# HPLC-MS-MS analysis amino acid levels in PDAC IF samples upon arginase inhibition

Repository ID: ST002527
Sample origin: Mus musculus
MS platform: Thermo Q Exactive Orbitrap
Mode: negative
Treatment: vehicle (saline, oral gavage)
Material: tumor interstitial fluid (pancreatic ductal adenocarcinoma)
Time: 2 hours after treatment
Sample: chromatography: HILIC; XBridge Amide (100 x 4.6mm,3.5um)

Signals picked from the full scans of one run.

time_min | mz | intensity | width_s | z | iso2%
4.10 | 141.0220 | 6.4e4 | 43 | - | -
4.13 | 126.8990 | 4.5e4 | 22 | - | -
4.15 | 173.0044 | 3.9e5 | 10 | - | -
4.15 | 83.0254 | 2.9e5 | 88 | - | -
4.15 | 156.9978 | 8.8e4 | 51 | - | -
4.15 | 226.9966 | 8.0e4 | 20 | - | -
4.15 | 267.0904 | 6.9e4 | 16 | - | -
4.15 | 236.9712 | 6.3e4 | 39 | - | -
4.15 | 202.9877 | 5.8e4 | 32 | - | -
4.15 | 196.9945 | 5.7e4 | 11 | - | -
4.15 | 138.9877 | 5.5e4 | 23 | - | -
4.15 | 198.0409 | 4.9e4 | 19 | - | -
4.15 | 209.9343 | 4.2e4 | 11 | - | -
4.15 | 138.0935 | 4.1e4 | 52 | - | -
4.15 | 184.0103 | 3.2e4 | 13 | - | -
4.15 | 150.0562 | 2.9e4 | 20 | - | -
4.15 | 168.0304 | 2.8e4 | 26 | - | -
4.15 | 121.0140 | 2.7e4 | 16 | - | -
4.15 | 119.0394 | 2.6e4 | 9 | - | -
4.15 | 87.0454 | 2.5e4 | 22 | - | -
4.17 | 201.0257 | 6.0e5 | 23 | - | -
4.17 | 208.9347 | 3.4e5 | 19 | - | -
4.17 | 192.9587 | 2.5e5 | 20 | - | -
4.17 | 314.9802 | 2.0e5 | 22 | - | -
4.17 | 299.0065 | 1.5e5 | 23 | - | -
4.17 | 234.9759 | 1.4e5 | 30 | - | -
4.17 | 210.9316 | 1.3e5 | 19 | - | -
4.17 | 250.9817 | 1.2e5 | 10 | - | -
4.17 | 220.9960 | 1.0e5 | 21 | - | -
4.17 | 235.9738 | 1.0e5 | 39 | - | -
4.17 | 203.0232 | 7.8e4 | 23 | - | -
4.17 | 194.9558 | 7.2e4 | 27 | - | -
4.17 | 241.0120 | 5.8e4 | 29 | - | -
4.17 | 120.0167 | 5.5e4 | 17 | - | -
4.17 | 374.9923 | 5.4e4 | 17 | - | -
4.17 | 131.0714 | 4.9e4 | 72 | - | -
4.17 | 252.9785 | 4.8e4 | 7 | - | -
4.17 | 124.9915 | 3.6e4 | 23 | - | -
4.17 | 290.9356 | 3.3e4 | 12 | - | -
4.17 | 283.2807 | 3.0e4 | 13 | - | -
4.17 | 120.0204 | 2.9e4 | 36 | - | -
4.17 | 232.9248 | 2.9e4 | 14 | - | -
4.17 | 213.9640 | 2.7e4 | 7 | - | -
4.20 | 217.0117 | 4.7e4 | 14 | - | -
4.20 | 169.0176 | 3.9e4 | 42 | - | -
4.20 | 412.9580 | 3.6e4 | 22 | - | -
4.20 | 128.0530 | 3.5e4 | 26 | - | -
4.20 | 164.8911 | 2.9e4 | 22 | - | -
4.20 | 320.9972 | 2.5e4 | 17 | - | -
4.22 | 188.9865 | 6.4e5 | 27 | 1 | -
4.22 | 82.9545 | 5.3e5 | 29 | - | -
4.22 | 84.9516 | 1.5e5 | 26 | - | -
4.22 | 141.0114 | 7.5e4 | 40 | - | -
4.22 | 404.0161 | 4.0e4 | 22 | - | -
4.22 | 286.9119 | 3.9e4 | 16 | - | -
4.22 | 336.9714 | 3.8e4 | 28 | - | -
4.22 | 168.9143 | 3.5e4 | 20 | - | -
4.22 | 171.0276 | 3.0e4 | 25 | - | -
4.22 | 166.9839 | 2.5e4 | 11 | - | -
4.22 | 164.0355 | 2.5e4 | 9 | - | -
4.22 | 143.0544 | 2.4e4 | 23 | - | -
4.25 | 103.0400 | 2.6e5 | 68 | - | -
4.25 | 126.0310 | 3.7e4 | 61 | - | -
4.25 | 148.0440 | 2.8e4 | 29 | - | -
4.27 | 142.9752 | 9.2e4 | 79 | - | -
4.27 | 68.9958 | 3.8e4 | 33 | - | -
4.27 | 140.9555 | 2.8e4 | 40 | - | -
4.27 | 124.9993 | 2.4e4 | 13 | - | -
4.30 | 126.9003 | 8.7e4 | 17 | - | -
4.30 | 89.0474 | 2.8e4 | 40 | - | -
4.30 | 243.0098 | 2.5e4 | 25 | - | -
4.30 | 162.0773 | 2.1e4 | 16 | - | -
4.32 | 231.9922 | 1.0e5 | 16 | - | -
4.32 | 146.9084 | 1.0e5 | 35 | - | -
4.32 | 178.8806 | 6.0e4 | 25 | - | -
4.32 | 156.9841 | 5.5e4 | 51 | - | -
4.32 | 237.9945 | 5.3e4 | 16 | - | -
4.32 | 219.9775 | 5.2e4 | 41 | - | -
4.32 | 287.0021 | 4.5e4 | 18 | - | -
4.32 | 138.0562 | 3.8e4 | 64 | - | -
4.32 | 141.0244 | 3.3e4 | 51 | - | -
4.32 | 154.0576 | 3.3e4 | 57 | - | -
4.32 | 141.0791 | 2.9e4 | 29 | - | -
4.32 | 180.0378 | 2.8e4 | 19 | - | -
4.32 | 190.9823 | 2.5e4 | 19 | - | -
4.32 | 89.0558 | 2.5e4 | 29 | - | -
4.32 | 360.1306 | 2.4e4 | 19 | - | -
4.34 | 182.0461 | 2.9e5 | 42 | 1 | -
4.34 | 306.9239 | 2.2e5 | 17 | - | -
4.34 | 91.0506 | 3.4e4 | 70 | - | -
4.34 | 211.8827 | 3.3e4 | 30 | - | -
4.34 | 149.9691 | 3.1e4 | 36 | - | -
4.34 | 278.0007 | 2.5e4 | 9 | - | -
4.34 | 169.9290 | 2.2e4 | 12 | - | -
4.37 | 242.0072 | 1.9e5 | 33 | - | -
4.37 | 155.8743 | 1.2e5 | 28 | - | -
4.37 | 223.0200 | 1.0e5 | 45 | - | -
4.37 | 167.9318 | 6.2e4 | 26 | - | -
4.37 | 235.9536 | 6.1e4 | 26 | - | -
4.37 | 117.0556 | 4.1e4 | 45 | - | -
4.37 | 249.0075 | 3.5e4 | 36 | - | -
4.37 | 170.8334 | 2.7e4 | 32 | - | -
4.37 | 195.9332 | 2.5e4 | 10 | - | -
4.37 | 156.9189 | 2.3e4 | 20 | - | -
4.37 | 157.0444 | 2.2e4 | 20 | - | -
4.37 | 125.0435 | 2.0e4 | 16 | - | -
4.39 | 100.9336 | 7.9e4 | 29 | - | -
4.39 | 157.8721 | 6.1e4 | 28 | - | -
4.39 | 247.8098 | 5.9e4 | 12 | - | -
4.39 | 115.9208 | 5.8e4 | 32 | - | -
4.39 | 126.8526 | 3.0e4 | 33 | - | -
4.39 | 119.0394 | 2.6e4 | 9 | - | -
4.39 | 180.8789 | 2.4e4 | 13 | - | -
4.39 | 112.9993 | 2.3e4 | 9 | - | -
4.39 | 249.8081 | 2.3e4 | 6 | - | -
4.39 | 131.9444 | 2.2e4 | 22 | - | -
4.42 | 130.9442 | 2.0e5 | 42 | - | -
4.42 | 148.9067 | 5.2e4 | 33 | - | -
4.44 | 126.9090 | 7.0e4 | 29 | - | -
4.44 | 92.0477 | 4.2e4 | 67 | - | -
4.44 | 171.8317 | 2.4e4 | 7 | - | -
4.46 | 129.0603 | 3.5e4 | 10 | - | -
4.49 | 111.9614 | 4.0e4 | 44 | - | -
4.49 | 104.0353 | 2.5e4 | 49 | - | -
4.49 | 119.0393 | 2.2e4 | 7 | - | -
4.51 | 188.9517 | 1.0e5 | 26 | - | -
4.51 | 227.0329 | 8.0e4 | 33 | - | -
4.51 | 190.9487 | 7.7e4 | 23 | - | -
4.51 | 414.2135 | 6.4e4 | 18 | - | -
4.51 | 181.0508 | 6.1e4 | 25 | - | -
4.51 | 305.2157 | 5.2e4 | 10 | - | -
4.51 | 165.8375 | 4.9e4 | 32 | - | -
4.51 | 160.8420 | 3.2e4 | 32 | - | -
4.51 | 268.0311 | 2.8e4 | 12 | - | -
4.51 | 104.3326 | 1.8e4 | 12 | - | -
4.54 | 211.0587 | 9.4e4 | 32 | - | -
4.54 | 202.0511 | 8.5e4 | 13 | - | -
4.54 | 190.8594 | 4.1e4 | 32 | - | -
4.54 | 171.0776 | 3.8e4 | 35 | - | -
4.54 | 238.9868 | 2.8e4 | 14 | - | -
4.54 | 114.9208 | 2.5e4 | 15 | - | -
4.54 | 121.0139 | 2.0e4 | 16 | - | -
4.54 | 187.0144 | 1.9e4 | 9 | - | -
4.56 | 109.0044 | 5.9e4 | 89 | - | -
4.56 | 60.0195 | 4.4e4 | 33 | - | -
4.56 | 164.0354 | 3.1e4 | 38 | - | -
4.56 | 209.0819 | 3.0e4 | 16 | - | -
4.56 | 140.9717 | 2.9e4 | 48 | - | -
4.56 | 214.0334 | 2.9e4 | 22 | - | -
4.56 | 62.0063 | 2.2e4 | 12 | - | -
4.58 | 61.0202 | 5.2e4 | 15 | - | -
4.58 | 420.2974 | 3.7e4 | 16 | - | -
4.58 | 221.0668 | 3.6e4 | 70 | - | -
4.58 | 396.2786 | 3.6e4 | 19 | - | -
4.58 | 431.3021 | 3.0e4 | 13 | - | -
4.58 | 178.0670 | 2.5e4 | 12 | - | -
4.61 | 110.9758 | 2.2e5 | 55 | - | -
4.61 | 142.0411 | 5.5e4 | 139 | - | -
4.61 | 163.8404 | 5.5e4 | 35 | - | -
4.61 | 119.0254 | 4.3e4 | 66 | - | -
4.61 | 326.1110 | 3.8e4 | 67 | - | -
4.61 | 384.2479 | 3.5e4 | 15 | - | -
4.61 | 117.0459 | 2.1e4 | 25 | - | -
4.61 | 132.0568 | 1.9e4 | 10 | - | -
4.63 | 89.0377 | 2.7e4 | 42 | - | -
4.66 | 184.9274 | 3.6e4 | 29 | - | -
4.66 | 178.0512 | 2.8e4 | 9 | - | -
4.66 | 157.0439 | 2.0e4 | 12 | - | -
4.68 | 197.8081 | 6.5e5 | 7 | - | -
4.68 | 195.8110 | 4.6e5 | 7 | - | -
4.68 | 199.8051 | 2.8e5 | 9 | - | -
4.68 | 182.9302 | 7.1e4 | 20 | - | -
4.68 | 189.8616 | 6.5e4 | 25 | - | -
4.68 | 201.8022 | 6.4e4 | 7 | - | -
4.68 | 257.8192 | 6.0e4 | 16 | - | -
4.68 | 60.0198 | 5.3e4 | 20 | - | -
4.68 | 191.8585 | 4.3e4 | 35 | - | -
4.68 | 169.0872 | 2.9e4 | 16 | - | -
4.68 | 228.7986 | 2.5e4 | 17 | - | -
4.68 | 159.0857 | 1.8e4 | 14 | - | -
4.71 | 243.8994 | 2.3e5 | 13 | - | -
4.71 | 153.8687 | 1.7e5 | 44 | - | -
4.71 | 383.2443 | 1.1e5 | 23 | - | -
4.71 | 175.0248 | 7.8e4 | 22 | - | -
4.71 | 245.8949 | 7.3e4 | 13 | - | -
4.71 | 216.8805 | 6.3e4 | 23 | - | -
4.71 | 255.8221 | 6.2e4 | 13 | - | -
4.71 | 218.8766 | 4.7e4 | 19 | - | -
4.71 | 369.2290 | 4.1e4 | 31 | - | -
4.71 | 280.2000 | 3.9e4 | 26 | - | -
4.71 | 215.8377 | 3.4e4 | 33 | - | -
4.71 | 99.0451 | 2.7e4 | 61 | - | -
4.71 | 198.9078 | 2.1e4 | 12 | - | -
4.71 | 148.0439 | 2.0e4 | 13 | - | -
4.73 | 224.8035 | 1.7e5 | 26 | - | -
4.73 | 259.8131 | 1.6e5 | 36 | - | -
4.73 | 261.8127 | 1.4e5 | 35 | - | -
4.73 | 316.7394 | 1.4e5 | 23 | - | -
4.73 | 130.9923 | 7.9e4 | 47 | - | -
4.73 | 318.7376 | 6.1e4 | 20 | - | -
